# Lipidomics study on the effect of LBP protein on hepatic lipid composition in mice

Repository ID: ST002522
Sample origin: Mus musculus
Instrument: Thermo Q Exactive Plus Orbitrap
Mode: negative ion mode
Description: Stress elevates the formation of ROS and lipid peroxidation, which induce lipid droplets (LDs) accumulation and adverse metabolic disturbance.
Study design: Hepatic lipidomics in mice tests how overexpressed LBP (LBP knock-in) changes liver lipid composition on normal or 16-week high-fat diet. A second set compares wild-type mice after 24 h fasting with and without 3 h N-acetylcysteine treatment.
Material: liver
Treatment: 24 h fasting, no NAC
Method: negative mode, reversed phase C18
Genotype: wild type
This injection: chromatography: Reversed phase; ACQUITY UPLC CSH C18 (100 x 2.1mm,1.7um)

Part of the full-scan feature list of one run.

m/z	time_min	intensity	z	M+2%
844.4809	11.21	1.8e5	-	-
295.2277	11.21	1.7e5	-	-
491.3594	11.21	1.3e5	-	-
691.4247	11.21	1.3e5	-	-
328.2363	11.21	1.2e5	-	-
828.5193	11.21	1.0e5	-	-
806.4985	11.21	9.3e4	-	-
717.4411	11.23	6.2e5	1	-
714.5446	11.23	4.1e5	1	-
1500.1809	11.23	3.7e5	-	-
1490.1164	11.23	2.8e5	-	-
799.5728	11.23	2.7e5	1	-
1362.1284	11.23	2.6e5	-	-
888.5738	11.23	2.0e5	-	-
343.9945	11.23	1.1e5	-	-
481.4263	11.23	1.1e5	-	-
782.4981	11.23	1.1e5	-	-
628.5279	11.25	9.6e5	1	13
817.6111	11.25	7.0e5	1	-
698.5488	11.25	4.9e5	1	-
1551.2004	11.25	3.6e5	-	-
1540.1296	11.25	3.4e5	-	-
590.5520	11.25	3.2e5	1	-
616.5682	11.25	2.8e5	-	-
868.6086	11.25	2.5e5	1	-
832.6602	11.25	2.1e5	-	-
919.6644	11.25	1.3e5	-	-
1542.1377	11.25	1.3e5	-	-
918.6594	11.25	1.3e5	-	-
704.5460	11.25	1.3e5	-	-
1388.1393	11.25	1.1e5	-	-
213.1128	11.25	1.0e5	-	-
824.6169	11.25	9.4e4	-	-
391.8711	11.25	9.0e4	-	-
363.8760	11.25	8.9e4	-	-
805.6442	11.27	9.2e5	1	14
757.5445	11.27	3.3e5	-	-
703.5081	11.27	3.2e5	1	-
930.5451	11.27	3.1e5	-	-
679.5101	11.27	2.1e5	-	-
